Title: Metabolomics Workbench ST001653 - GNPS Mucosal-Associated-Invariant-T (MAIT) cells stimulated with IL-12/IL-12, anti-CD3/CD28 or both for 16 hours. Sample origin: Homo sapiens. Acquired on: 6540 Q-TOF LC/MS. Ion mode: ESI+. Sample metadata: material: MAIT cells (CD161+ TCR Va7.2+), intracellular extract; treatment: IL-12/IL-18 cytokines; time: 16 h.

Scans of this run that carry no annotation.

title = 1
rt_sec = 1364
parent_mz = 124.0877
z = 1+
1) (81.069) 9
2) (83.068) 11
3) (83.935) 10
4) (84.938) 7
5) (84.960) 100
6) (107.060) 10

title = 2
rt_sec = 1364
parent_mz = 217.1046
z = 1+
1) (68.982) 13
2) (79.978) 9
3) (84.052) 51
4) (84.087) 3
5) (84.113) 2
6) (87.936) 2
7) (98.929) 29
8) (108.996) 29
9) (153.063) 16
10) (153.087) 3
11) (217.104) 100

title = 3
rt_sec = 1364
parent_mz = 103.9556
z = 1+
1) (76.380) 100
2) (76.409) 5
3) (87.633) 6
4) (93.294) 19

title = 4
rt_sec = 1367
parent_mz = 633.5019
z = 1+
1) (126.099) 32
2) (139.035) 15
3) (146.910) 49
4) (284.199) 24
5) (319.877) 12
6) (350.886) 20
7) (367.856) 15
8) (375.674) 14
9) (441.747) 11
10) (462.361) 50
11) (467.404) 12
12) (473.799) 19
13) (480.849) 21
14) (504.332) 33
15) (504.388) 11
16) (519.039) 36
17) (522.782) 37
18) (529.753) 15
19) (532.702) 51
20) (532.752) 33
21) (605.452) 16
22) (633.507) 100

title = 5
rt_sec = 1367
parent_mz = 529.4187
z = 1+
1) (90.977) 6
2) (97.099) 10
3) (123.043) 13
4) (129.985) 5
5) (177.230) 12
6) (212.968) 11
7) (226.950) 12
8) (260.068) 6
9) (283.260) 16
10) (292.805) 7
11) (303.273) 5
12) (308.810) 12
13) (308.842) 3
14) (336.860) 18
15) (342.849) 13
16) (367.340) 6
17) (396.932) 12
18) (400.848) 11
19) (430.279) 13
20) (453.331) 14
21) (475.975) 6
22) (529.420) 100

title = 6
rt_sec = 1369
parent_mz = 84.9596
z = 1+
1) (82.572) 100

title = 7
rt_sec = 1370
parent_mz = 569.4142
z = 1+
1) (86.102) 59
2) (146.104) 85
3) (251.274) 31
4) (268.815) 21
5) (283.153) 41
6) (317.175) 31
7) (327.926) 88
8) (337.215) 20
9) (348.253) 55
10) (353.411) 36
11) (353.928) 19
12) (373.172) 40
13) (422.108) 56
14) (439.474) 32
15) (442.777) 64
16) (452.735) 58
17) (457.963) 24
18) (493.007) 32
19) (501.469) 100
20) (504.737) 54
21) (539.239) 30
22) (553.419) 30

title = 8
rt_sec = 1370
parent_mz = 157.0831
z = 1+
1) (63.001) 44
2) (72.936) 87
3) (72.985) 47
4) (73.012) 6
5) (73.026) 3
6) (74.930) 83
7) (76.926) 42
8) (88.012) 74
9) (88.037) 10
10) (104.008) 100
11) (104.048) 5
12) (104.066) 3

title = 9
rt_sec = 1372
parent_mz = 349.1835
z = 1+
1) (82.946) 5
2) (84.959) 6
3) (89.058) 9
4) (151.072) 1
5) (160.129) 10
6) (160.185) 1
7) (203.099) 3
8) (215.028) 2
9) (237.144) 3
10) (247.878) 6
11) (247.926) 1
12) (268.250) 2
13) (286.858) 1
14) (304.241) 5
15) (319.187) 4
16) (319.224) 3
17) (319.246) 1
18) (328.902) 6
19) (349.182) 100

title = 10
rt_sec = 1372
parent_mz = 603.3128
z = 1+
1) (71.084) 7
2) (119.133) 3
3) (195.098) 9
4) (297.893) 3
5) (321.915) 5
6) (379.837) 3
7) (384.730) 3
8) (403.070) 4
9) (437.242) 5
10) (440.773) 6
11) (446.744) 7
12) (451.755) 3
13) (460.346) 3
14) (464.791) 3
15) (489.286) 2
16) (508.698) 3
17) (516.812) 2
18) (540.626) 2
19) (563.387) 3
20) (567.722) 7
21) (596.284) 2
22) (603.313) 100

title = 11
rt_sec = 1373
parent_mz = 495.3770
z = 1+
1) (80.948) 64
2) (89.058) 66
3) (107.085) 38
4) (107.104) 8
5) (193.118) 33
6) (220.931) 22
7) (296.082) 10
8) (300.818) 66
9) (301.931) 20
10) (308.836) 34
11) (309.252) 22
12) (313.842) 20
13) (339.277) 8
14) (355.002) 9
15) (371.750) 42
16) (372.217) 10
17) (378.932) 36
18) (381.273) 46
19) (463.364) 22
20) (463.484) 10
21) (490.595) 18
22) (495.373) 100

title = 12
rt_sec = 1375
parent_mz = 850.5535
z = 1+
1) (385.289) 9
2) (531.872) 17
3) (537.375) 17
4) (568.996) 8
5) (588.670) 7
6) (603.777) 26
7) (610.027) 11
8) (648.745) 15
9) (658.646) 10
10) (679.398) 10
11) (698.713) 13
12) (706.430) 16
13) (717.860) 18
14) (722.581) 7
15) (736.604) 10
16) (739.610) 8
17) (766.620) 22
18) (782.565) 100
19) (783.139) 9
20) (783.570) 63
21) (784.023) 18
22) (850.546) 20

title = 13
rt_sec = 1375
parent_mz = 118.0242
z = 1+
1) (62.928) 40
2) (67.499) 8
3) (100.111) 100
4) (100.152) 6
5) (109.614) 33

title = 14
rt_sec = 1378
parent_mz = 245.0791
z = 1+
1) (65.982) 5
2) (84.959) 63
3) (88.005) 8
4) (117.029) 58
5) (117.088) 3
6) (122.019) 54
7) (122.094) 3
8) (140.981) 6
9) (155.902) 100
10) (155.952) 8
11) (155.991) 4
12) (164.941) 8
13) (165.097) 14
14) (173.216) 7
15) (204.959) 36

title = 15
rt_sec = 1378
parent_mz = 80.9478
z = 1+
1) (60.968) 100

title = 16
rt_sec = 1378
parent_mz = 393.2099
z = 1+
1) (80.946) 83
2) (80.971) 6
3) (113.113) 7
4) (136.917) 82
5) (150.027) 78
6) (176.920) 49
7) (186.875) 12
8) (199.799) 7
9) (232.827) 96
10) (232.895) 7
11) (237.861) 42
12) (249.240) 12
13) (262.836) 7
14) (293.913) 42
15) (310.886) 21
16) (327.212) 14
17) (344.836) 9
18) (350.825) 8
19) (361.230) 43
20) (384.737) 6
21) (387.472) 30
22) (393.205) 100

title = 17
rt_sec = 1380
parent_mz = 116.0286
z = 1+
1) (61.085) 4
2) (72.985) 53
3) (74.933) 100
4) (74.975) 4
5) (75.002) 84
6) (75.036) 7

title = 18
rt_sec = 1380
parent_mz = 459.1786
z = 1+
1) (148.852) 13
2) (267.285) 78
3) (267.316) 15
4) (328.866) 17
5) (338.112) 12
6) (353.821) 11
7) (386.951) 9
8) (459.176) 100

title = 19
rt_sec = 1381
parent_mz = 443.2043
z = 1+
1) (107.963) 9
2) (182.076) 24
3) (223.086) 24
4) (310.834) 47
5) (336.806) 4
6) (348.783) 48
7) (355.758) 74
8) (355.940) 25
9) (359.244) 27
10) (401.801) 91
11) (443.204) 100

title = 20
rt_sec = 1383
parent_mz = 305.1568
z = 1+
1) (82.942) 8
2) (84.959) 12
3) (84.995) 1
4) (106.888) 1
5) (131.071) 5
6) (131.100) 1
7) (148.886) 1
8) (156.889) 5
9) (159.873) 4
10) (185.893) 4
11) (190.997) 14
12) (191.037) 1
13) (218.933) 1
14) (241.872) 2
15) (260.023) 1
16) (305.156) 100

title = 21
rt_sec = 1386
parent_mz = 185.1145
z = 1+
1) (60.936) 14
2) (73.945) 24
3) (84.958) 22
4) (85.943) 25
5) (86.940) 17
6) (86.974) 38
7) (96.058) 11
8) (96.961) 100
9) (97.956) 19
10) (97.990) 21
11) (98.960) 28
12) (99.968) 75
13) (100.954) 23
14) (101.963) 16
15) (104.954) 32
16) (108.971) 17
17) (114.971) 31
18) (115.955) 17
19) (115.969) 19
20) (133.907) 7
21) (140.876) 6
22) (156.889) 5

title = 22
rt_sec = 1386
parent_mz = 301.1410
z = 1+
1) (74.931) 100
2) (74.967) 5
3) (84.961) 57
4) (100.046) 9
5) (172.858) 25
6) (174.896) 15
7) (204.858) 39
8) (247.909) 5
9) (250.053) 5
10) (255.836) 26
11) (269.831) 77
12) (269.905) 4
13) (282.263) 52

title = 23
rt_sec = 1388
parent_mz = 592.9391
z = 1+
1) (104.905) 9
2) (136.061) 100
3) (178.068) 24
4) (191.078) 24
5) (231.073) 18
6) (311.661) 3
7) (446.873) 19
8) (458.849) 22
9) (476.260) 4
10) (492.155) 25
11) (496.814) 21
12) (500.730) 17
13) (520.660) 18
14) (522.715) 4
15) (528.603) 20
16) (546.700) 14
17) (560.682) 9
18) (560.904) 13
19) (562.058) 8

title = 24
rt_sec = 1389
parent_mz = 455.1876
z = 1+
1) (82.943) 32
2) (84.960) 40
3) (84.986) 8
4) (90.974) 26
5) (139.986) 12
6) (177.064) 50
7) (219.872) 44
8) (280.125) 64
9) (295.731) 99
10) (296.100) 8
11) (296.124) 9
12) (340.782) 39
13) (341.421) 10
14) (349.113) 7
15) (377.321) 20
16) (389.694) 16
17) (389.818) 9
18) (390.774) 35
19) (395.860) 60
20) (397.750) 22
21) (439.689) 24
22) (455.187) 100

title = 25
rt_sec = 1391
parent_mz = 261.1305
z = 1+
1) (88.035) 5
2) (129.988) 21
3) (131.929) 30
4) (141.900) 27
5) (151.922) 59
6) (151.961) 3
7) (156.889) 35
8) (157.894) 14
9) (169.865) 4
10) (173.869) 13
11) (178.900) 32
12) (186.900) 24
13) (188.895) 11
14) (199.870) 24
15) (199.974) 4
16) (202.865) 11
17) (213.816) 7
18) (230.882) 26
19) (233.238) 12
20) (246.818) 28
21) (246.860) 3
22) (261.129) 100

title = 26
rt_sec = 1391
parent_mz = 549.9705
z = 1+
1) (118.974) 9
2) (136.062) 100
3) (137.063) 52
4) (178.070) 69
5) (232.084) 47
6) (248.074) 21
7) (285.877) 24
8) (325.094) 16
9) (437.816) 29
10) (438.302) 9
11) (443.864) 17
12) (460.736) 44
13) (472.781) 15
14) (484.811) 25
15) (484.833) 8
16) (493.829) 10
17) (496.717) 30
18) (510.816) 20
19) (531.964) 23
20) (532.142) 9
21) (532.967) 41
22) (534.713) 18

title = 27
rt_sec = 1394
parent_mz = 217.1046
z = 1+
1) (83.048) 34
2) (83.066) 8
3) (84.957) 15
4) (86.954) 40
5) (87.045) 20
6) (96.959) 100
7) (113.918) 40
8) (114.970) 26
9) (126.875) 37
10) (127.866) 30
11) (140.985) 38
12) (144.981) 36
13) (145.103) 18
14) (159.087) 15
15) (160.863) 8
16) (170.867) 36
17) (172.861) 8
18) (172.930) 17
19) (173.048) 13
20) (177.067) 10
21) (196.101) 7
22) (204.870) 7

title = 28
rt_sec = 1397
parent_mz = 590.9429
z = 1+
1) (97.029) 59
2) (98.033) 21
3) (136.062) 100
4) (139.985) 35
5) (164.053) 20
6) (358.367) 15
7) (407.845) 21
8) (409.332) 19
9) (444.897) 38
10) (446.887) 16
11) (447.875) 11
12) (475.884) 20
13) (484.692) 40
14) (487.036) 54
15) (508.766) 17
16) (523.222) 23
17) (529.618) 17
18) (542.896) 25
19) (551.637) 13
20) (560.918) 41
21) (572.244) 15
22) (584.797) 14

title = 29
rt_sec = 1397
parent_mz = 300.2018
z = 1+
1) (71.037) 20
2) (101.096) 9
3) (103.093) 62
4) (114.055) 23
5) (134.088) 18
6) (140.873) 100
7) (164.055) 11
8) (180.866) 55
9) (180.907) 6
10) (185.883) 70
11) (212.890) 23
12) (215.902) 20
13) (225.890) 76
14) (230.886) 13
15) (236.073) 22
16) (239.146) 58
17) (239.287) 6
18) (240.881) 34
19) (241.871) 41
20) (241.903) 6
21) (264.072) 17
22) (268.722) 14

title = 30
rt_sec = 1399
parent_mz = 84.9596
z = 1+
1) (79.942) 100

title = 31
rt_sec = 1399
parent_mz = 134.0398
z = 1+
1) (60.986) 62
2) (61.002) 9
3) (62.980) 29
4) (62.996) 4
5) (64.927) 70
6) (64.951) 8
7) (64.997) 31
8) (75.003) 70
9) (75.027) 8
10) (84.957) 38
11) (85.040) 40
12) (86.017) 100
13) (86.057) 4
14) (86.083) 4
15) (92.904) 11
16) (92.995) 4
17) (95.863) 13
18) (102.012) 38
19) (118.920) 52
20) (119.033) 10
21) (121.088) 15

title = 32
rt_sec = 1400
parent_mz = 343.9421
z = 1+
1) (67.956) 10
2) (136.062) 100
3) (148.062) 32
4) (149.063) 44
5) (172.860) 43
6) (172.892) 7
7) (181.071) 12
8) (208.263) 18
9) (214.855) 24
10) (252.028) 12
11) (252.848) 8
12) (264.841) 32
13) (265.072) 8
14) (268.878) 54
15) (271.948) 9
16) (278.899) 19
17) (284.802) 96
18) (286.788) 36
19) (292.032) 15
20) (294.271) 6
21) (295.798) 38
22) (303.787) 48

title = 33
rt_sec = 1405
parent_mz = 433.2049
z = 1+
1) (85.027) 76
2) (85.053) 6
3) (173.918) 46
4) (176.064) 29
5) (177.064) 100
6) (177.097) 11
7) (230.847) 6
8) (277.746) 15
9) (298.325) 13
10) (342.258) 78
11) (347.156) 82
12) (347.784) 92
13) (348.838) 18
14) (348.873) 13
15) (349.294) 9
16) (361.786) 60
17) (365.777) 19
18) (375.821) 67
19) (376.691) 73
20) (383.865) 89
21) (399.784) 68
22) (433.209) 15

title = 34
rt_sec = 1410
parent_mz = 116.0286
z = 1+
1) (61.927) 48
2) (61.939) 10
3) (62.980) 100
4) (63.013) 4
5) (72.937) 91
6) (72.983) 4
7) (76.999) 31
8) (89.959) 20
9) (102.924) 26

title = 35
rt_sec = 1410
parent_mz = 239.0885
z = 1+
1) (93.975) 34
2) (136.061) 43
3) (136.098) 4
4) (137.882) 13
5) (139.055) 100
6) (139.103) 4
7) (151.921) 27
8) (151.947) 4
9) (154.850) 4
10) (157.890) 35
11) (158.885) 72
12) (158.911) 12
13) (165.912) 73
14) (167.916) 63
15) (168.087) 14
16) (169.953) 48
17) (175.906) 71
18) (181.840) 67
19) (188.902) 11
20) (224.799) 64

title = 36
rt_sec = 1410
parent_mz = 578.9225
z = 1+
1) (84.961) 83
2) (87.045) 59
3) (93.930) 14
4) (97.027) 50
5) (136.062) 98
6) (192.045) 11
7) (217.192) 22
8) (286.157) 17
9) (414.675) 21
10) (425.851) 23
11) (444.297) 10
12) (462.928) 39
13) (468.716) 36
14) (475.046) 23
15) (477.719) 29
16) (495.702) 22
17) (497.607) 28
18) (520.221) 77
19) (534.652) 63
20) (539.866) 13
21) (542.892) 100
22) (543.636) 48

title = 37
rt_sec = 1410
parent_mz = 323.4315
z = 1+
1) (72.938) 100
2) (72.962) 7
3) (111.043) 89
4) (209.847) 61
5) (209.869) 22
6) (275.795) 53
7) (282.112) 8
8) (289.840) 44

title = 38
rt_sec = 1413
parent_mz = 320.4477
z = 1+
1) (71.010) 51
2) (85.029) 54
3) (115.956) 30
4) (115.977) 5
5) (136.937) 18
6) (151.997) 9
7) (208.837) 50
8) (208.855) 14
9) (208.876) 5
10) (208.920) 3
11) (262.858) 11
12) (269.829) 41
13) (270.817) 100
14) (270.900) 6
15) (285.759) 63
16) (288.804) 18
17) (300.004) 8
18) (300.017) 7

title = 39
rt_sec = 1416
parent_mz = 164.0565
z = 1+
1) (60.044) 5
2) (84.960) 100
3) (85.945) 12
4) (122.070) 11

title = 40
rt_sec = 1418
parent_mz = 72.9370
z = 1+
1) (67.020) 25
2) (72.936) 100

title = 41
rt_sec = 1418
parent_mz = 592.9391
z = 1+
1) (97.028) 28
2) (131.931) 28
3) (136.062) 100
4) (152.058) 96
5) (177.064) 27
6) (193.053) 67
7) (232.081) 54
8) (407.849) 17
9) (444.922) 65
10) (447.882) 28
11) (453.186) 25
12) (476.886) 41
13) (480.943) 21
14) (487.093) 28
15) (490.712) 48
16) (497.118) 37
17) (512.701) 37
18) (553.677) 38
19) (553.796) 96
20) (554.679) 48
21) (560.906) 89
22) (561.912) 42

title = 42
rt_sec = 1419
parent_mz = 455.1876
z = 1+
1) (84.958) 35
2) (84.973) 7
3) (85.119) 13
4) (90.977) 12
5) (127.880) 10
6) (134.940) 12
7) (269.823) 15
8) (320.749) 15
9) (327.771) 41
10) (348.760) 44
11) (372.786) 19
12) (383.299) 11
13) (385.260) 69
14) (387.778) 24
15) (389.335) 94
16) (392.725) 28
17) (396.735) 53
18) (397.262) 33
19) (398.740) 41
20) (407.270) 7
21) (413.691) 12
22) (455.189) 100

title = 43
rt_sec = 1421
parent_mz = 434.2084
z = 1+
1) (84.960) 14
2) (136.059) 69
3) (139.920) 76
4) (139.977) 44
5) (254.038) 12
6) (283.723) 100
7) (283.797) 4
8) (294.697) 4
9) (313.797) 25
10) (341.263) 52
11) (345.960) 10
12) (346.802) 50
13) (346.849) 4
14) (347.823) 7
15) (363.966) 4
16) (364.411) 6
17) (371.807) 26
18) (374.800) 42
19) (374.838) 10
20) (375.924) 5
21) (400.754) 44

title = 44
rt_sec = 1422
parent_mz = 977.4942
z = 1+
1) (91.979) 83
2) (133.828) 3
3) (136.060) 76
4) (169.946) 4
5) (255.921) 4
6) (441.032) 8
7) (543.850) 11
8) (572.243) 5
9) (664.749) 19
10) (822.646) 20
11) (866.517) 23
12) (885.161) 4
13) (914.283) 7
14) (919.977) 100
15) (920.055) 16
16) (920.089) 6
17) (925.372) 15
18) (937.480) 41
19) (941.337) 13
20) (950.655) 57
21) (950.751) 5
22) (960.012) 4

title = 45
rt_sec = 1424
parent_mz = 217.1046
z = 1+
1) (85.081) 9
2) (96.960) 16
3) (96.976) 3
4) (113.964) 32
5) (113.991) 4
6) (114.968) 13
7) (129.904) 38
8) (136.924) 100
9) (136.973) 4
10) (150.883) 77
11) (150.928) 7
12) (150.950) 4
13) (187.009) 7
14) (198.931) 56
15) (217.102) 39

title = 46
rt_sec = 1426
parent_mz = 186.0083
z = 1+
1) (71.086) 7
2) (73.945) 26
3) (81.032) 4
4) (85.946) 7
5) (94.965) 9
6) (96.960) 100
7) (97.000) 3
8) (97.963) 11
9) (99.970) 6
10) (102.956) 3
11) (114.971) 16
12) (129.971) 6
13) (145.929) 3
14) (152.902) 10

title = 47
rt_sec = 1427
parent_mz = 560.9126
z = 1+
1) (96.971) 41
2) (97.028) 50
3) (136.064) 55
4) (136.095) 9
5) (140.967) 9
6) (165.058) 47
7) (178.072) 44
8) (211.046) 8
9) (248.073) 100
10) (248.145) 7
11) (324.780) 13
12) (358.834) 14
13) (391.881) 49
14) (391.937) 3
15) (440.718) 18
16) (470.676) 37
17) (508.700) 10
18) (516.789) 5
19) (517.191) 29
20) (521.696) 18
21) (527.002) 4
22) (560.907) 13

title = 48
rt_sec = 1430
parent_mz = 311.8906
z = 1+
1) (72.980) 7
2) (93.055) 60
3) (152.057) 100
4) (153.992) 99
5) (173.870) 70
6) (178.074) 66
7) (190.819) 82
8) (207.875) 18
9) (209.116) 7
10) (209.185) 16
11) (210.047) 21
12) (214.853) 31
13) (221.808) 54
14) (232.869) 16
15) (235.866) 29
16) (236.955) 12
17) (241.928) 39
18) (241.958) 10
19) (253.857) 26
20) (255.874) 47
21) (280.297) 8
22) (285.828) 16

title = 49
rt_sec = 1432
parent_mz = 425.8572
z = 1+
1) (74.036) 8
2) (119.152) 12
3) (136.061) 95
4) (136.127) 4
5) (140.045) 87
6) (140.106) 3
7) (326.753) 81
8) (326.818) 10
9) (327.807) 17
10) (327.999) 19
11) (352.370) 34
12) (352.811) 75
13) (376.215) 100
14) (376.268) 12
15) (380.986) 9
16) (390.271) 9

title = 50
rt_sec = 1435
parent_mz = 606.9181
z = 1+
1) (85.012) 11
2) (136.063) 100
3) (136.859) 5
4) (144.969) 8
5) (152.055) 52
6) (177.064) 24
7) (229.801) 7
8) (248.075) 36
9) (355.063) 19
10) (389.822) 10
11) (395.894) 10
12) (449.890) 14
13) (451.692) 32
14) (491.672) 20
15) (501.692) 6
16) (503.056) 11
17) (529.148) 17
18) (532.665) 10
19) (532.695) 6
20) (538.719) 11
21) (555.471) 10
22) (559.612) 18

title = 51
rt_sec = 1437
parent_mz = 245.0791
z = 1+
1) (104.884) 25
2) (113.907) 14
3) (125.866) 34
4) (133.924) 38
5) (144.868) 27
6) (159.021) 23
7) (164.206) 7
8) (188.908) 100
9) (188.964) 9
10) (188.979) 5
11) (212.869) 58

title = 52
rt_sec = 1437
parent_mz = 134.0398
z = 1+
1) (60.987) 73
2) (61.033) 3
3) (70.938) 21
4) (71.930) 16
5) (71.946) 4
6) (75.002) 100
7) (86.016) 37
8) (88.008) 5
9) (92.899) 76
10) (92.938) 4
11) (93.012) 30
12) (99.979) 10
13) (118.921) 32
14) (119.031) 10
15) (119.126) 8

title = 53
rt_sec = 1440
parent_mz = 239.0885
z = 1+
1) (72.935) 87
2) (72.974) 5
3) (73.027) 98
4) (73.057) 14
5) (84.957) 20
6) (133.912) 47
7) (135.898) 30
8) (137.893) 36
9) (140.996) 6
10) (152.901) 35
11) (153.909) 100
12) (153.942) 11
13) (165.168) 6
14) (167.917) 76
15) (167.993) 4
16) (177.058) 20
17) (180.794) 21
18) (184.901) 17
19) (190.936) 61
20) (197.909) 79
21) (197.959) 8
22) (221.852) 26
